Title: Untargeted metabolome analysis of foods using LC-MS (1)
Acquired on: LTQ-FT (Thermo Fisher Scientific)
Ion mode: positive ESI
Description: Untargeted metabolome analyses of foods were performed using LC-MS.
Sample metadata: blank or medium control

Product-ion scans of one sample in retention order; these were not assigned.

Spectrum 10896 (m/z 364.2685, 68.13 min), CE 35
DOMINANT (> 70 %): 287.2610 323.0919
MINOR (10–30 %): 129.1727 147.0187 167.1356 235.2894 237.1342 315.1343 347.2863
TRACE (≤ 10 %): 201.0501 257.2050

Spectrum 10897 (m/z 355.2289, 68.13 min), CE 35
DOMINANT (> 70 %): 337.2058
MAJOR (30–70 %): 313.9963
TRACE (≤ 10 %): 200.9953 313.3657 319.3939 331.0516 346.7970 347.4213

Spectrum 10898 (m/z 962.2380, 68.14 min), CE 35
DOMINANT (> 70 %): 649.6460 695.9578 859.9861
MAJOR (30–70 %): 350.3369 439.2750 643.6224
MINOR (10–30 %): 921.0670

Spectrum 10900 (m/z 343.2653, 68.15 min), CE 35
DOMINANT (> 70 %): 325.3086
MINOR (10–30 %): 307.1566
TRACE (≤ 10 %): 247.2068 298.7830 301.7319

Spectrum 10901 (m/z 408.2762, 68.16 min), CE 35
DOMINANT (> 70 %): 390.4035
MAJOR (30–70 %): 154.9426 337.0549 341.3419 391.2848
MINOR (10–30 %): 148.9349 175.0446 211.2506 231.2462 295.1769 299.1864 339.2412 354.9168 357.1891 372.7741
TRACE (≤ 10 %): 152.8291 157.0179 215.2511 223.0920 251.2989 261.1328 265.0462 270.2790 301.3524 316.1556 349.0740 367.3393 399.0909

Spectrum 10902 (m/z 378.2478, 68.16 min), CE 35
DOMINANT (> 70 %): 343.0208
MAJOR (30–70 %): 263.1407 361.1097
MINOR (10–30 %): 150.8526 315.7540 329.1886 360.0329 368.9220
TRACE (≤ 10 %): 130.9958 137.0663 153.0544 189.1066 249.2520 277.2386 337.1037 347.0552

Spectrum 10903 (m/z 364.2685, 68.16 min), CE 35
DOMINANT (> 70 %): 233.0453 287.1046 346.2296
MAJOR (30–70 %): 135.1301 153.1714 175.1816 328.6823
MINOR (10–30 %): 213.2204

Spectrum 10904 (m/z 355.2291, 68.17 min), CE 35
DOMINANT (> 70 %): 337.2354
MINOR (10–30 %): 313.6636
TRACE (≤ 10 %): 224.9680 261.2206 267.2684 297.0528 319.2658

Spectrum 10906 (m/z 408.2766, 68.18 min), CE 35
DOMINANT (> 70 %): 390.4037
MAJOR (30–70 %): 199.1382 337.1201 354.9764 391.3396
MINOR (10–30 %): 146.9037 156.9809 177.1299 180.8582 184.8756 254.7231 265.2427 285.7269 299.3450 328.3377 357.1909 359.1949 367.1096
TRACE (≤ 10 %): 168.9970 347.2311

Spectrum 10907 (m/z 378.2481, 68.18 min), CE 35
DOMINANT (> 70 %): 360.3982
MAJOR (30–70 %): 343.0030
MINOR (10–30 %): 151.1049 179.0854 288.8184 317.2992 361.2473
TRACE (≤ 10 %): 110.9904 113.0937 119.1196 132.8393 137.0278 145.1043 165.0153 183.0757 188.8291 191.1265 215.7471 225.0859 227.0846 237.0799 263.3323 265.1983 273.1230 285.0593 308.7073 329.2880 356.9422

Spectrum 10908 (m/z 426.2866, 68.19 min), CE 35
DOMINANT (> 70 %): 408.2075
MAJOR (30–70 %): 384.9395 406.1312 409.1470
MINOR (10–30 %): 193.1765 268.0489 356.3754 362.3582 380.1826 381.2743
TRACE (≤ 10 %): 322.3194 339.1287 350.1210 377.1966

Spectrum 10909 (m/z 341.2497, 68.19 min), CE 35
DOMINANT (> 70 %): 323.2675
TRACE (≤ 10 %): 135.1624 213.2584 225.1021 231.1942 254.2494 281.2241 287.0949 305.3228 313.2436 328.8638

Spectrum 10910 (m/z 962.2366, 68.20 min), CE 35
DOMINANT (> 70 %): 505.8708
MAJOR (30–70 %): 614.0097
MINOR (10–30 %): 951.4382

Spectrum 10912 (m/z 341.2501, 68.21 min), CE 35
DOMINANT (> 70 %): 323.3594
TRACE (≤ 10 %): 108.9496 147.0214 156.9359 161.0220 162.9951 217.0571 225.2097 245.2682 247.0073 255.1415

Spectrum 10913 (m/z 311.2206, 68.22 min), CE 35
DOMINANT (> 70 %): 293.1552
MINOR (10–30 %): 275.2800
TRACE (≤ 10 %): 108.9274 146.8851 161.1535 211.1267 223.0515 225.0375 251.0244 253.2033 255.1934 257.0546

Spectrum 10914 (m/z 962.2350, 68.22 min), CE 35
DOMINANT (> 70 %): 392.9796 434.1353

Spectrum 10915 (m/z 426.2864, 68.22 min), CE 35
DOMINANT (> 70 %): 408.2469
MINOR (10–30 %): 279.1123 339.1412 341.3636 362.9333 365.4170 409.2393
TRACE (≤ 10 %): 267.0267 298.0235 321.1418 323.7740 324.9193 352.2712 355.4199 367.3392 394.1998 396.0417

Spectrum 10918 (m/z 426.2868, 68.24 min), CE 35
DOMINANT (> 70 %): 285.3610 408.7008
MINOR (10–30 %): 311.5464 357.2286

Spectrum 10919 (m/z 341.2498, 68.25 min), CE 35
DOMINANT (> 70 %): 323.3159
TRACE (≤ 10 %): 196.2282 231.2306 239.2002 246.9964 296.8988 313.3703

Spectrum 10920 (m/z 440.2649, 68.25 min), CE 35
DOMINANT (> 70 %): 422.2490
MAJOR (30–70 %): 240.0868 397.0895
MINOR (10–30 %): 191.2285 246.8853 277.1465 299.2936 373.2422 387.1658 405.2767 423.4652
TRACE (≤ 10 %): 169.1477 182.8689 294.8288 353.3777 430.8640

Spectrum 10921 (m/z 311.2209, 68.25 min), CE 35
DOMINANT (> 70 %): 293.1400
MINOR (10–30 %): 253.0856 275.3220
TRACE (≤ 10 %): 187.1461 213.0687 217.1459 237.1036 239.1124 251.2281 257.2503 267.3082 270.0869

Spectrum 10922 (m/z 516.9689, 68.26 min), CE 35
DOMINANT (> 70 %): 498.3301
MAJOR (30–70 %): 402.3943 462.3130 474.0460 481.4703 483.2974 485.2117
MINOR (10–30 %): 151.1349 161.0296 284.3100 309.9222 344.0886 369.1703 382.9580 445.9171 457.4590 467.2482 470.3561 489.0700 499.2474
TRACE (≤ 10 %): 209.2125 289.0262 313.9234 323.0368 352.7145 405.3946 456.1560 475.7544

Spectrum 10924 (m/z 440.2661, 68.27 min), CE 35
DOMINANT (> 70 %): 223.2146 404.9148 421.6980
MAJOR (30–70 %): 153.0522 163.1104 194.9182 197.0278 254.9448 261.0802 295.2626 386.8411 417.2735 430.7466
MINOR (10–30 %): 130.9034 198.8548 347.3741 365.3736 403.9547 407.3743 423.3976
TRACE (≤ 10 %): 225.1320

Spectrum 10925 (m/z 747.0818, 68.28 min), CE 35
DOMINANT (> 70 %): 591.1346 729.4457
MAJOR (30–70 %): 273.0121
MINOR (10–30 %): 368.3582

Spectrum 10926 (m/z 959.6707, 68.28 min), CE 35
DOMINANT (> 70 %): 604.4464 850.4952
MAJOR (30–70 %): 381.3090 869.3117 883.6866 915.7651

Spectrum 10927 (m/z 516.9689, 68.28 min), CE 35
DOMINANT (> 70 %): 283.7976 453.3573 499.0346
MAJOR (30–70 %): 404.1697 407.3231 481.4212
MINOR (10–30 %): 393.3924 463.3961

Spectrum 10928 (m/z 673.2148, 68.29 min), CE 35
DOMINANT (> 70 %): 212.7574 540.8793 655.5141
MAJOR (30–70 %): 388.8855 532.9567 577.4528 629.9490 642.2721
MINOR (10–30 %): 625.7324

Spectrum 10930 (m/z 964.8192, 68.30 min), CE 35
DOMINANT (> 70 %): 555.8182 902.1407
MAJOR (30–70 %): 929.5654

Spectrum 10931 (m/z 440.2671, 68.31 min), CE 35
DOMINANT (> 70 %): 422.3343
MAJOR (30–70 %): 235.2507 328.9858 432.0989
MINOR (10–30 %): 145.1188 309.9574 319.1599 330.2625 380.2781 404.0604
TRACE (≤ 10 %): 245.3037 387.0624

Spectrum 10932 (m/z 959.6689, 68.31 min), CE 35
DOMINANT (> 70 %): 820.0687
MAJOR (30–70 %): 581.2653 912.7916 941.7592

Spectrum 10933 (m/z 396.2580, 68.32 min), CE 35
DOMINANT (> 70 %): 378.1891
MINOR (10–30 %): 208.7840 340.3473
TRACE (≤ 10 %): 244.8032 279.9203 285.2042 288.7913 293.2491 325.2580 342.6635 361.0576 379.1153

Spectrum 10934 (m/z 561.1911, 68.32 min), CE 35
DOMINANT (> 70 %): 409.7130 525.0886 540.5654 543.1667
MAJOR (30–70 %): 341.9218 387.4224 517.1210 523.1791 529.1285 541.2918
MINOR (10–30 %): 231.2522 282.2154 337.3230 394.3825 443.2360 472.4081 509.4556 510.8684 528.0892 551.7047
TRACE (≤ 10 %): 514.0506

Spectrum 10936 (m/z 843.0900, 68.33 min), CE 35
DOMINANT (> 70 %): 561.1617 825.3656
MAJOR (30–70 %): 508.1656 697.4595 784.6078

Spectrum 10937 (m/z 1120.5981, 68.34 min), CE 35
DOMINANT (> 70 %): 542.9648

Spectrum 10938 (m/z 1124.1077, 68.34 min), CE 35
DOMINANT (> 70 %): 649.2879
MAJOR (30–70 %): 473.1334

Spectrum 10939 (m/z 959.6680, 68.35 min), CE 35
DOMINANT (> 70 %): 790.7823 923.3633
MAJOR (30–70 %): 490.0225 655.4097 890.0992
MINOR (10–30 %): 941.0709

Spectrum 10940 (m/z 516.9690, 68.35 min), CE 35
DOMINANT (> 70 %): 434.9039
MAJOR (30–70 %): 165.1214 272.8308 370.1119 467.4566
MINOR (10–30 %): 327.3563 369.0225
TRACE (≤ 10 %): 459.2914 469.4059 480.3432 486.3350 499.2535

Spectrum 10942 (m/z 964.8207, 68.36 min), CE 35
DOMINANT (> 70 %): 729.7717 920.1129

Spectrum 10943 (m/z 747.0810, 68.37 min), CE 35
DOMINANT (> 70 %): 357.4185 530.6030
MAJOR (30–70 %): 464.6929 541.3197 648.8699 728.4199
MINOR (10–30 %): 552.6463 613.2880 693.4763
TRACE (≤ 10 %): 293.9604

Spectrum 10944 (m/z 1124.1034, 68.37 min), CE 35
DOMINANT (> 70 %): 892.3156

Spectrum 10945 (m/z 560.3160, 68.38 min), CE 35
DOMINANT (> 70 %): 515.5637 541.9604
MAJOR (30–70 %): 448.4510 452.0959 488.0707 518.9095
MINOR (10–30 %): 295.1125 524.2866 543.1556
TRACE (≤ 10 %): 180.9492 396.4766

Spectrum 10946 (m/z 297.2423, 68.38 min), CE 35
DOMINANT (> 70 %): 279.2576
MINOR (10–30 %): 196.9559
TRACE (≤ 10 %): 132.9431 153.0577 157.0649 175.1771 209.1127 215.1372 223.1885 239.1253 255.8413

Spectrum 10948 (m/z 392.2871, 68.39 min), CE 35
DOMINANT (> 70 %): 136.0262 260.2841 267.8511 289.1102 343.0952
MAJOR (30–70 %): 126.9773 168.0924 328.6612 333.4070 374.9463
MINOR (10–30 %): 230.9200 232.2842 266.9283

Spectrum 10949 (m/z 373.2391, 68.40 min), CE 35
DOMINANT (> 70 %): 355.2986
MINOR (10–30 %): 247.2146 273.0354 279.2371 327.1470 337.3583 356.3789
TRACE (≤ 10 %): 171.0151 196.9240 198.8747 229.0633 242.9789 269.1755 309.0279 318.8711 324.0081 331.3351 332.2395

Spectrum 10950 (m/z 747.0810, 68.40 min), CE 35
DOMINANT (> 70 %): 475.1292 634.8508 708.6043 726.7397
MAJOR (30–70 %): 341.0461

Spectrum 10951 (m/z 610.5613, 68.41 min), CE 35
DOMINANT (> 70 %): 296.1491 496.8147
MAJOR (30–70 %): 193.8435 520.9374 582.3770

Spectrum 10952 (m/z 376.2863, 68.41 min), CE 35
DOMINANT (> 70 %): 341.2358
MAJOR (30–70 %): 327.0916 358.1480 359.0978
MINOR (10–30 %): 141.1105 156.9045 165.1271 170.9205 209.1308 267.2055 273.1674 297.1827 299.3076 302.3263 313.3833 334.9594 367.4538
TRACE (≤ 10 %): 131.1453 161.1449 173.0645 227.0388 235.1715 261.0234 283.2242 292.2735 322.9685 333.2549 340.1611

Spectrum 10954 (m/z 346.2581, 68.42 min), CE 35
DOMINANT (> 70 %): 328.2585
MAJOR (30–70 %): 275.3056 310.6765 329.0457
MINOR (10–30 %): 163.0161 208.9461 225.2589 253.1342 279.0872 293.3212 305.1933
TRACE (≤ 10 %): 106.8639 122.9232 135.0699 151.0425 154.0368 159.1748 199.2015 211.2413 221.2289 223.1418 235.0179 247.2716 249.1902 252.0536 284.1084 309.0972 311.3215

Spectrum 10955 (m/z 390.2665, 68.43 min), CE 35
DOMINANT (> 70 %): 341.0678 354.9968 373.1619
MAJOR (30–70 %): 358.9840
MINOR (10–30 %): 309.0615 355.7494 371.9807
TRACE (≤ 10 %): 161.1374 179.2226 207.0867 208.9240 224.8624 235.1132 252.9573 259.2618 262.8305 330.8934 339.3548 341.7496

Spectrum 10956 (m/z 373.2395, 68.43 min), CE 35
DOMINANT (> 70 %): 355.2592
MAJOR (30–70 %): 241.1699
TRACE (≤ 10 %): 185.0840 211.1074 247.0783 269.0695 279.2617 283.3537 291.2296 299.0718 302.1111 311.3563 327.0418 331.8081 337.3573

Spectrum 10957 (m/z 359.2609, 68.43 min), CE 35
DOMINANT (> 70 %): 341.2141
MINOR (10–30 %): 323.1577
TRACE (≤ 10 %): 152.1923 187.2121 189.2333 200.1541 233.0222 240.0457 247.2074 271.0981 310.2795 313.2013 317.2369 339.2502
